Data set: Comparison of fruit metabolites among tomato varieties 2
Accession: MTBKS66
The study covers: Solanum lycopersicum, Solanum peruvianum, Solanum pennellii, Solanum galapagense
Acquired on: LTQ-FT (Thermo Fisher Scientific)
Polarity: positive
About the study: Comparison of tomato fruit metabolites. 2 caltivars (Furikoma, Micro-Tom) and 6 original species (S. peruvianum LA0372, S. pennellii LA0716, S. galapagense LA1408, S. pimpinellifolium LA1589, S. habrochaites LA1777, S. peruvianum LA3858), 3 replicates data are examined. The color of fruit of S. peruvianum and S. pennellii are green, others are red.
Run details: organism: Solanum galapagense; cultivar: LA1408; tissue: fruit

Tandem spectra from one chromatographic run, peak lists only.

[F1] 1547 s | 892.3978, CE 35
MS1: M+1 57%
major, > 33 % at m/z 643.6541; 761.2320; 761.9630; 803.0562; 816.9448; 817.6058; 840.9108; 859.4134.
moderate, 8–33 % at m/z 523.0803; 545.1313; 570.8965; 612.3332; 644.5234; 687.3986; 846.5185; 860.1469; 872.6819; 878.0708.

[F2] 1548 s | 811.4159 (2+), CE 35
major, > 33 % at m/z 680.3741; 736.9238.
moderate, 8–33 % at m/z 666.6240; 722.9936; 788.4422; 1165.5244.
minor, ≤ 8 % at m/z 665.8628; 681.4140; 728.0945; 737.8743; 789.1727; 793.9759; 802.1116; 995.4542; 1066.5031; 1164.4741; 1166.5054; 1222.5138.

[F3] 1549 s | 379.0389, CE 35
major, > 33 % at m/z 311.0042.
moderate, 8–33 % at m/z 310.0198.

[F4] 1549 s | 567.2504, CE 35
major, > 33 % at m/z 284.2172.
minor, ≤ 8 % at m/z 291.9904; 337.1985; 383.4205; 397.1623; 405.3655; 423.0087; 510.5750; 523.2501; 539.5204; 549.4075; 550.0528; 551.6199.

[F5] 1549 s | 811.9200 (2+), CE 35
major, > 33 % at m/z 680.9469; 736.7687; 737.4666.
moderate, 8–33 % at m/z 667.0303; 680.1664; 723.1641; 788.9775; 794.1866; 1165.5212; 1166.5231.
minor, ≤ 8 % at m/z 666.2249; 728.6943; 802.6022; 1066.4966; 1067.5688; 1164.5580; 1222.4832; 1223.4946.

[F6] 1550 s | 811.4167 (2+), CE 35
major, > 33 % at m/z 680.2104; 736.7739.
moderate, 8–33 % at m/z 666.5354; 680.9525; 722.6774; 737.4069; 788.5869; 793.6307; 1164.5760; 1165.5674; 1222.4445.
minor, ≤ 8 % at m/z 665.7512; 728.0247; 738.0484; 995.4763; 1066.5033; 1166.6064; 1223.4984.

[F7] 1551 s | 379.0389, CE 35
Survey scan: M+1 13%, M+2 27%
major, > 33 % at m/z 310.0672; 310.9435.

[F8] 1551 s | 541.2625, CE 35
major, > 33 % at m/z 491.3397; 509.7045; 525.6843.
moderate, 8–33 % at m/z 453.8369; 482.1956; 483.9630; 497.7819; 529.4023.
minor, ≤ 8 % at m/z 456.2160; 474.9006; 489.5039; 492.0661; 498.3978; 503.9831; 519.3229; 520.3544; 524.4175; 533.4123.

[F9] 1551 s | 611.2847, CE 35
major, > 33 % at m/z 397.2731; 398.2782; 399.2707; 449.2335; 450.2697; 579.2354.
moderate, 8–33 % at m/z 195.0662; 196.0398; 366.2151; 367.2012; 370.2481; 438.1769; 448.3107.
minor, ≤ 8 % at m/z 236.2726; 368.3953; 369.2166; 437.1151; 593.2413.

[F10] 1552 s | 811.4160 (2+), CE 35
major, > 33 % at m/z 680.3466; 736.9374.
moderate, 8–33 % at m/z 666.2206; 722.7793; 788.5154; 793.7610; 1165.5569.
minor, ≤ 8 % at m/z 681.4063; 723.6218; 728.2621; 737.9660; 995.4619; 1065.3518; 1066.5261; 1164.6584; 1166.5413; 1221.5178; 1222.4674.

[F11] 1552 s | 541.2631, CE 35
major, > 33 % at m/z 491.3804; 497.9412; 509.7139; 525.6270.
moderate, 8–33 % at m/z 456.2960; 475.0233; 482.0711; 524.8434; 533.4664.
minor, ≤ 8 % at m/z 405.3376; 439.2355; 453.6591; 457.2136; 483.7740; 492.1677; 510.8600; 519.6038; 529.3193.

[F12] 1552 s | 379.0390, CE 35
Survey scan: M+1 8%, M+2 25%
major, > 33 % at m/z 310.0110; 310.9798.

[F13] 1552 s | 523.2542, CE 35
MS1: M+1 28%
major, > 33 % at m/z 275.2490.
moderate, 8–33 % at m/z 215.2089; 487.2010; 505.1345.
minor, ≤ 8 % at m/z 157.1314; 173.1397; 187.1295; 191.1328; 217.2761; 219.1297; 239.2586; 317.0657; 383.4009; 443.1008; 461.1666; 479.4355; 509.2711.

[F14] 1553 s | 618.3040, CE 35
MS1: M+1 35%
major, > 33 % at m/z 471.2739.
moderate, 8–33 % at m/z 299.1989; 453.2612.
minor, ≤ 8 % at m/z 274.1782; 285.2835; 308.0842; 368.3507; 371.2031; 386.2778; 489.2540; 543.4315; 600.2700.

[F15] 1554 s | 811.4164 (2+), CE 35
major, > 33 % at m/z 680.5618; 736.7401.
moderate, 8–33 % at m/z 666.1617; 679.9186; 722.7748; 737.4583; 788.3262; 788.9807; 793.6713; 1164.5114; 1165.5317.
minor, ≤ 8 % at m/z 667.0556; 723.4476; 801.9743; 1065.5361; 1066.5381; 1166.5300; 1222.5232.

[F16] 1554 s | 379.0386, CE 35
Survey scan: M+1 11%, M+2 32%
major, > 33 % at m/z 310.0433; 310.9666.

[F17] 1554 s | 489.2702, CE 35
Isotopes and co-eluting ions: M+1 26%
major, > 33 % at m/z 205.2541; 241.0518.
moderate, 8–33 % at m/z 223.1488; 331.2814; 435.0774; 453.0946; 471.0328.
minor, ≤ 8 % at m/z 163.2066; 213.2660; 248.9404; 265.2752; 313.1525; 349.2417; 390.8814; 399.1753; 409.1422; 411.3279; 417.1546.

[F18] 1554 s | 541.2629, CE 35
major, > 33 % at m/z 491.2963; 525.6080.
moderate, 8–33 % at m/z 456.3332; 497.7324; 498.3712; 524.7419.
minor, ≤ 8 % at m/z 396.2830; 404.8687; 453.7154; 474.8024; 482.0883; 493.0865; 510.2762; 519.1907; 520.0598; 522.9609; 529.4838; 533.2718.

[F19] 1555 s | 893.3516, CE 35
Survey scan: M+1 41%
major, > 33 % at m/z 613.2278; 645.1199; 861.2812.
moderate, 8–33 % at m/z 490.1570; 770.0294; 825.0313.
minor, ≤ 8 % at m/z 448.1456; 448.9443; 460.1816; 492.1502; 522.1923; 595.2413; 738.1395; 843.3379; 860.6703.

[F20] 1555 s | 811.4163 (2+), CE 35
major, > 33 % at m/z 680.5778; 736.7953.
moderate, 8–33 % at m/z 666.4727; 679.9669; 723.0081; 737.5097; 788.3757; 793.6852; 1164.6410; 1165.5660.
minor, ≤ 8 % at m/z 727.9595; 789.1011; 802.1122; 995.5076; 1065.4813; 1066.4597; 1166.4976; 1222.5334.

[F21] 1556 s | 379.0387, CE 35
major, > 33 % at m/z 310.9741.
moderate, 8–33 % at m/z 309.9911.

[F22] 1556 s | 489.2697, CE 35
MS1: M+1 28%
major, > 33 % at m/z 205.1995; 241.2663.
moderate, 8–33 % at m/z 223.1739; 331.1926; 435.2766; 453.1222; 471.0342.
minor, ≤ 8 % at m/z 248.8936; 265.0905; 283.1256; 349.2452; 397.0743; 398.7683; 411.4116; 417.1942; 445.1276; 472.3024; 480.3159.

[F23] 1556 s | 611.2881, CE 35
major, > 33 % at m/z 398.2826; 399.2037; 449.2019; 450.3101; 579.2833.
moderate, 8–33 % at m/z 195.0155; 196.1347; 367.3688; 369.2565; 370.2117; 397.2542; 438.2424; 448.1572.
minor, ≤ 8 % at m/z 236.1899; 237.2104; 366.2607; 437.1431; 593.2794.

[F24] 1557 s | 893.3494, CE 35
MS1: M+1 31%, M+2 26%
major, > 33 % at m/z 613.1933; 645.1324; 861.1100.
moderate, 8–33 % at m/z 825.1899; 843.2072.
minor, ≤ 8 % at m/z 430.1388; 448.2975; 460.2582; 490.1075; 492.1376; 522.1871; 571.5843; 595.3090; 738.3084; 739.2971; 770.1403; 807.1131; 875.0665.

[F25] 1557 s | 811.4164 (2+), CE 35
major, > 33 % at m/z 680.2784; 736.7658; 737.4775.
moderate, 8–33 % at m/z 666.2444; 681.0482; 722.8043; 728.0790; 788.3383; 1066.4282; 1164.6729; 1165.5970.
minor, ≤ 8 % at m/z 723.5045; 789.0492; 793.3278; 793.9354; 1065.4500; 1166.6169; 1222.5737.

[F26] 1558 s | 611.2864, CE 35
major, > 33 % at m/z 398.2059; 399.2251; 449.2220; 450.2791; 579.2858.
moderate, 8–33 % at m/z 194.9740; 366.2695; 367.3276; 370.2559; 397.2463; 436.2198; 437.1296; 438.1301; 448.1570.
minor, ≤ 8 % at m/z 196.0949; 236.2713; 369.2254; 593.2391.

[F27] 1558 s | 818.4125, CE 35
major, > 33 % at m/z 680.0341; 736.2924; 778.0799; 786.5916.
moderate, 8–33 % at m/z 666.0021; 722.4968; 736.9012; 744.2027; 801.1887.
minor, ≤ 8 % at m/z 472.2731; 571.2392; 671.5916; 687.7451; 727.7906; 744.9573; 769.2488; 777.3611; 808.4250.

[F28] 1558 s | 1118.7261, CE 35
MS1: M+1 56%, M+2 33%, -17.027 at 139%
major, > 33 % at m/z 365.3327; 475.5404; 735.1884; 889.4543; 892.4031; 896.3889; 957.4391.
moderate, 8–33 % at m/z 485.1605; 569.7039; 1075.5952; 1087.3296.

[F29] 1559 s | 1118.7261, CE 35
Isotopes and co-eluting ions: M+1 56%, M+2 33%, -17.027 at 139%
major, > 33 % at m/z 1042.3186.
moderate, 8–33 % at m/z 390.4357; 600.5746; 662.1222; 863.0918; 896.7003; 969.6337; 989.8433; 1028.0531.
minor, ≤ 8 % at m/z 646.9631; 755.9240; 904.8828; 1064.8578; 1100.2498.

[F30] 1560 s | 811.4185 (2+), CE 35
major, > 33 % at m/z 680.1812; 736.7366; 737.4870.
moderate, 8–33 % at m/z 666.1960; 680.9707; 722.7191; 788.3347; 789.0085; 793.6339; 1164.4950; 1165.5200; 1222.5764.
minor, ≤ 8 % at m/z 723.5425; 728.1615; 1065.5229; 1066.5433; 1166.6125; 1221.6821.

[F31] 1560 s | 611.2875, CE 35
major, > 33 % at m/z 397.2285; 398.2752; 399.2366; 449.2622; 450.3186; 579.2672.
moderate, 8–33 % at m/z 195.0960; 196.1941; 366.3401; 367.2203; 370.2594; 437.1866; 438.2250; 448.3254.
minor, ≤ 8 % at m/z 236.0851; 369.2311; 436.1691; 593.2480.

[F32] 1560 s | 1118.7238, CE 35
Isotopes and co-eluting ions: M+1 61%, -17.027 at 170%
major, > 33 % at m/z 957.0046; 1072.9668.
moderate, 8–33 % at m/z 389.0462; 568.4263; 761.1450.
minor, ≤ 8 % at m/z 1001.4080.

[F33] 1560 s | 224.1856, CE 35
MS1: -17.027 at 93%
major, > 33 % at m/z 182.9658; 207.0288; 208.1346.
moderate, 8–33 % at m/z 196.9322.
minor, ≤ 8 % at m/z 160.8639; 165.1601; 178.2090; 186.7991; 187.8772; 190.0649; 193.1939; 195.9899; 200.8042; 209.9951.

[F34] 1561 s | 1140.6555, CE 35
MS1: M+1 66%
major, > 33 % at m/z 1082.5767; 1122.6915.
moderate, 8–33 % at m/z 1081.7639; 1122.0446.
minor, ≤ 8 % at m/z 1011.5165; 1054.3275; 1083.6567; 1112.6733; 1123.6305.

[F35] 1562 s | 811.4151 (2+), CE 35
major, > 33 % at m/z 680.2133; 736.7692.
moderate, 8–33 % at m/z 666.2256; 681.0046; 722.7806; 737.4796; 788.2910; 789.0297; 793.6708; 1164.4529; 1165.5090.
minor, ≤ 8 % at m/z 666.9910; 723.5161; 728.0236; 801.9860; 1066.4717; 1166.5837; 1222.5530.

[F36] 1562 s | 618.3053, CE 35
major, > 33 % at m/z 471.2264.
moderate, 8–33 % at m/z 453.3497; 489.1497.
minor, ≤ 8 % at m/z 274.1955; 285.2064; 299.1988; 368.2037; 386.1306; 543.2955; 600.2925.

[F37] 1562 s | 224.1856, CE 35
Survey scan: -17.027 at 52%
major, > 33 % at m/z 183.0089; 207.1478; 208.1942.
moderate, 8–33 % at m/z 178.0918; 206.1678.
minor, ≤ 8 % at m/z 161.0475; 168.0537; 195.1720; 197.1295; 200.9341; 209.1077.

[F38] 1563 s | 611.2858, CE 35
major, > 33 % at m/z 397.3422; 398.2653; 399.2546; 449.2494; 450.3052; 579.3095.
moderate, 8–33 % at m/z 195.0792; 196.0682; 366.2352; 369.3093; 437.2773; 438.2281; 448.2840.
minor, ≤ 8 % at m/z 367.1739; 368.1781; 370.3498; 436.2746; 578.5545.

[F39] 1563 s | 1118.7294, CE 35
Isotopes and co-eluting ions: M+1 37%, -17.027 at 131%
major, > 33 % at m/z 571.1965; 1044.9485.
moderate, 8–33 % at m/z 472.4574; 647.5601; 656.4380; 776.7096; 832.9814; 1059.9690.
minor, ≤ 8 % at m/z 745.5363.

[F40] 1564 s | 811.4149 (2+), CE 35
major, > 33 % at m/z 680.5258; 736.7531; 737.4631.
moderate, 8–33 % at m/z 666.5656; 679.9099; 723.1728; 788.5570; 793.9932; 1066.4611; 1165.4203; 1222.6050.
minor, ≤ 8 % at m/z 665.8878; 681.3711; 728.0635; 793.3306; 802.0983; 1164.3478; 1166.4504.

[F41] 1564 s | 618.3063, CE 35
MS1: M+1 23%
major, > 33 % at m/z 471.2121.
moderate, 8–33 % at m/z 453.2895; 489.2444.
minor, ≤ 8 % at m/z 274.2113; 285.2831; 293.1388; 299.2681; 308.1762; 368.2787; 386.1803; 543.2996; 600.2180.

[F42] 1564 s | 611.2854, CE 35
major, > 33 % at m/z 398.3173; 399.2969; 449.2526; 450.3260; 579.1365.
moderate, 8–33 % at m/z 195.1135; 196.2033; 367.2170; 397.3529; 438.2581; 448.2460.
minor, ≤ 8 % at m/z 197.2002; 236.1736; 237.2134; 366.2379; 369.1822; 370.1348; 437.2863.

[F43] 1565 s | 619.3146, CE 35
major, > 33 % at m/z 472.1916; 490.1733.
moderate, 8–33 % at m/z 454.3882; 471.2357.
minor, ≤ 8 % at m/z 179.1076; 274.0858; 275.0851; 285.2516; 286.2639; 299.1514; 300.1106; 369.3896; 386.2616; 387.2129; 453.2579; 489.1608; 544.4128; 601.2321.

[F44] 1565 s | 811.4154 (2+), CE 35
major, > 33 % at m/z 680.2733; 736.7733; 737.4448.
moderate, 8–33 % at m/z 666.2042; 680.9626; 722.8200; 788.4001; 793.6000; 1165.5457; 1222.5249.
minor, ≤ 8 % at m/z 723.5102; 728.1653; 789.0841; 802.1169; 1065.6240; 1066.5210; 1164.5353; 1166.6135.

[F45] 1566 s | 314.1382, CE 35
major, > 33 % at m/z 177.0741.
minor, ≤ 8 % at m/z 145.0777; 147.1422.

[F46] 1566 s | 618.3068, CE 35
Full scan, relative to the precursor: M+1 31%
major, > 33 % at m/z 471.2527.
moderate, 8–33 % at m/z 453.3339; 489.1284.
minor, ≤ 8 % at m/z 274.1551; 285.2434; 299.2564; 308.0906; 368.2781; 386.2042; 543.3451; 600.3051.

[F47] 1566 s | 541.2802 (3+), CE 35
major, > 33 % at m/z 736.5264.
moderate, 8–33 % at m/z 491.3280; 509.7515.
minor, ≤ 8 % at m/z 497.9300; 525.5456; 680.0803; 737.4252.

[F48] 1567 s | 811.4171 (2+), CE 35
major, > 33 % at m/z 680.6298; 736.7227; 737.4617.
moderate, 8–33 % at m/z 666.2219; 679.7651; 722.7943; 728.1247; 788.5046; 794.1080; 1066.4686; 1164.5229; 1165.5104.
minor, ≤ 8 % at m/z 723.5883; 793.3087; 802.0693; 1065.4062; 1166.4342; 1222.5548.

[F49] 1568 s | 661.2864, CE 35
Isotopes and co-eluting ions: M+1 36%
major, > 33 % at m/z 611.2205; 643.0836.
moderate, 8–33 % at m/z 629.1577.
minor, ≤ 8 % at m/z 488.2047; 520.1266; 593.1321.

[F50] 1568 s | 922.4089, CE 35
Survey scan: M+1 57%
major, > 33 % at m/z 789.9517; 904.1382.
moderate, 8–33 % at m/z 396.4293; 624.3507; 634.1627; 678.1515; 723.2160; 760.1625; 786.1807; 792.4304.

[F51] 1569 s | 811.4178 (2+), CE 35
major, > 33 % at m/z 680.3980; 736.7881; 737.4779.
moderate, 8–33 % at m/z 666.5861; 722.9559; 788.4781; 793.7141; 1164.6444; 1165.5480; 1222.5590.
minor, ≤ 8 % at m/z 308.1548; 665.9507; 681.4412; 728.4704; 995.5949; 1065.5397; 1066.4839; 1166.5481.

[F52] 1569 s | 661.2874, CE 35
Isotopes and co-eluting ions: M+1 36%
major, > 33 % at m/z 611.1851; 643.1430.
moderate, 8–33 % at m/z 629.2671.
minor, ≤ 8 % at m/z 488.2685; 519.8276; 520.4307; 593.2985.

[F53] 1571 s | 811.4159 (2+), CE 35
major, > 33 % at m/z 680.1979; 737.0920.
moderate, 8–33 % at m/z 666.1431; 680.9134; 722.7910; 736.4722; 788.3328; 793.5723; 1165.5571.
minor, ≤ 8 % at m/z 666.9367; 728.1304; 789.0584; 801.9557; 1065.4072; 1066.4949; 1164.4866; 1166.5601; 1222.5604.

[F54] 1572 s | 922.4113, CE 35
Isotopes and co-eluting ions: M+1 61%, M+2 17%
major, > 33 % at m/z 669.1181; 789.9201; 790.7875; 793.1489; 816.2254.
moderate, 8–33 % at m/z 567.0546; 678.1754; 730.0548; 760.3047; 768.2115; 814.0054; 843.4929; 878.1856; 904.4123.
minor, ≤ 8 % at m/z 609.0444; 848.2551; 903.6917.

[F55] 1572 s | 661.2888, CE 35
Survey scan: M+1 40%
major, > 33 % at m/z 611.1447; 643.1782.
moderate, 8–33 % at m/z 629.1843.
minor, ≤ 8 % at m/z 488.1308; 520.2376.

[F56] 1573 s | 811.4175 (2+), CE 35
major, > 33 % at m/z 680.2309; 736.7741; 737.4995.
moderate, 8–33 % at m/z 666.2629; 680.9975; 722.8900; 788.4103; 793.6703; 1066.5422; 1164.4930; 1165.5365; 1166.4606; 1222.5000.
minor, ≤ 8 % at m/z 666.9724; 728.1090; 789.0737; 995.5475; 1223.4951.

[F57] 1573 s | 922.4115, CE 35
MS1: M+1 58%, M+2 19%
major, > 33 % at m/z 790.1561; 866.9484.
moderate, 8–33 % at m/z 392.3613; 509.6809; 566.2344; 609.1885; 637.2351; 656.0208; 679.0957; 680.3287; 750.4542; 759.8348; 791.9312; 804.0099; 809.7341; 820.3799; 887.9044; 904.2410.

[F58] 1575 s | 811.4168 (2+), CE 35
major, > 33 % at m/z 680.4210; 736.9317.
moderate, 8–33 % at m/z 666.5826; 723.0712; 788.5287; 793.6809; 1165.5593.
minor, ≤ 8 % at m/z 665.8161; 681.4120; 727.8655; 737.8740; 995.5164; 1065.5015; 1066.5343; 1164.6411; 1166.5240; 1222.5540; 1223.6130.

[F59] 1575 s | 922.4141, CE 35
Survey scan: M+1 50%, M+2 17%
major, > 33 % at m/z 567.2382; 790.1240; 804.5465; 846.0845; 904.4694.
moderate, 8–33 % at m/z 342.1266; 477.0487; 510.4734; 598.4516; 609.1097; 648.7648; 655.9729; 758.3720; 759.9498; 765.5475; 785.0330; 793.7835; 821.0305.

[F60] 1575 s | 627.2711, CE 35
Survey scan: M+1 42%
major, > 33 % at m/z 314.1954; 609.3691.
moderate, 8–33 % at m/z 177.1160; 415.2747; 610.2444.
minor, ≤ 8 % at m/z 195.1124; 381.2637; 387.4081; 399.3063; 413.2688; 449.1527; 451.8293; 459.2855; 524.4064; 566.8718; 583.0121; 592.3503; 608.5095.

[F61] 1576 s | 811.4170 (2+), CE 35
major, > 33 % at m/z 680.2541; 736.7563; 737.4852.
moderate, 8–33 % at m/z 666.3364; 680.9584; 722.8097; 788.3066; 789.0157; 793.6890; 1165.4944.
minor, ≤ 8 % at m/z 723.7198; 802.1740; 995.5223; 1066.3958; 1164.4471; 1166.5454; 1221.7297; 1222.5242.

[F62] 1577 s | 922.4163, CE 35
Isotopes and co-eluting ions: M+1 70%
major, > 33 % at m/z 789.8596; 904.3017.
moderate, 8–33 % at m/z 341.1478; 533.0760; 548.1619; 610.1813; 685.9052; 727.2850; 776.4244; 792.4051; 810.5405; 895.0626.
minor, ≤ 8 % at m/z 506.3828; 525.2547; 626.1419; 678.1201; 701.7559; 769.4291.

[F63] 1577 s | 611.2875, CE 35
major, > 33 % at m/z 398.2692; 399.2573; 449.2306; 450.2144; 579.2642.
moderate, 8–33 % at m/z 195.0757; 196.2085; 366.1998; 367.3591; 369.2424; 370.2966; 397.2103; 437.1505; 438.1435; 448.1799.
minor, ≤ 8 % at m/z 237.2030; 365.2841; 594.1934.

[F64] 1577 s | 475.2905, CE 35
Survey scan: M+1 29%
major, > 33 % at m/z 354.1328.
moderate, 8–33 % at m/z 353.1709.
minor, ≤ 8 % at m/z 233.1068.

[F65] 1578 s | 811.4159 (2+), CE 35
major, > 33 % at m/z 680.2972; 736.7825.
moderate, 8–33 % at m/z 666.4087; 681.0950; 723.0300; 737.4786; 788.5267; 794.1269; 1164.6757; 1165.5839; 1222.6230.
minor, ≤ 8 % at m/z 308.2815; 728.4675; 793.2676; 995.4831; 1065.6171; 1066.5132; 1166.5083.

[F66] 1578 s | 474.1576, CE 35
major, > 33 % at m/z 353.1055.
minor, ≤ 8 % at m/z 233.2399.

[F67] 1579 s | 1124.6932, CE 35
major, > 33 % at m/z 1066.6663.
moderate, 8–33 % at m/z 1065.7588; 1106.6001.
minor, ≤ 8 % at m/z 864.4531; 995.3972; 1038.6332; 1067.6256; 1096.7654; 1105.7974.

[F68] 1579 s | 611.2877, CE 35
major, > 33 % at m/z 397.2120; 398.2434; 399.2930; 449.2413; 450.2640; 579.2806.
moderate, 8–33 % at m/z 195.1593; 366.2832; 367.3051; 370.2275; 438.3106; 448.2176.
minor, ≤ 8 % at m/z 196.1516; 237.2346; 365.2589; 368.3284; 369.2679; 437.2255.

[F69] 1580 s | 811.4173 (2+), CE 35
major, > 33 % at m/z 680.2355; 736.7585; 737.5833.
moderate, 8–33 % at m/z 666.2230; 681.0125; 722.7711; 788.4089; 794.1362; 1066.4265; 1164.6421; 1165.5532; 1222.5305.
minor, ≤ 8 % at m/z 667.0529; 723.5517; 727.6996; 728.4316; 793.2200; 1166.5037.

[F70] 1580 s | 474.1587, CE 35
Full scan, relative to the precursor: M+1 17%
major, > 33 % at m/z 353.1576.
minor, ≤ 8 % at m/z 233.1711.

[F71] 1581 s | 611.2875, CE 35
major, > 33 % at m/z 397.2075; 398.2011; 399.2311; 449.2324; 450.2510; 579.2872.
moderate, 8–33 % at m/z 195.0728; 366.2458; 367.2582; 437.3393; 438.2440; 448.2401.
minor, ≤ 8 % at m/z 196.0992; 236.1857; 237.2116; 369.2430; 370.1472; 436.2806.

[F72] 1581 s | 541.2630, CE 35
major, > 33 % at m/z 491.3168; 509.7175; 525.5283.
moderate, 8–33 % at m/z 404.8384; 456.1711; 481.8319; 497.6963.
minor, ≤ 8 % at m/z 407.0164; 453.6727; 482.5256; 483.9568; 489.3897; 492.1442; 498.4062; 520.1668; 524.5140; 529.0579; 533.5236.

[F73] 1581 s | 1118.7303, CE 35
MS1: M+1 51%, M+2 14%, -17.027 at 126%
major, > 33 % at m/z 536.2074; 610.4872; 645.4354; 924.0659; 956.1536.

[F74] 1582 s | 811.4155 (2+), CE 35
major, > 33 % at m/z 680.4011; 736.9242.
moderate, 8–33 % at m/z 666.2687; 723.0198; 788.3262; 1165.5688.
minor, ≤ 8 % at m/z 666.9095; 681.4467; 727.8276; 737.9231; 788.9609; 793.6779; 794.4034; 1065.4304; 1066.4980; 1164.4606; 1166.5593; 1222.5164.
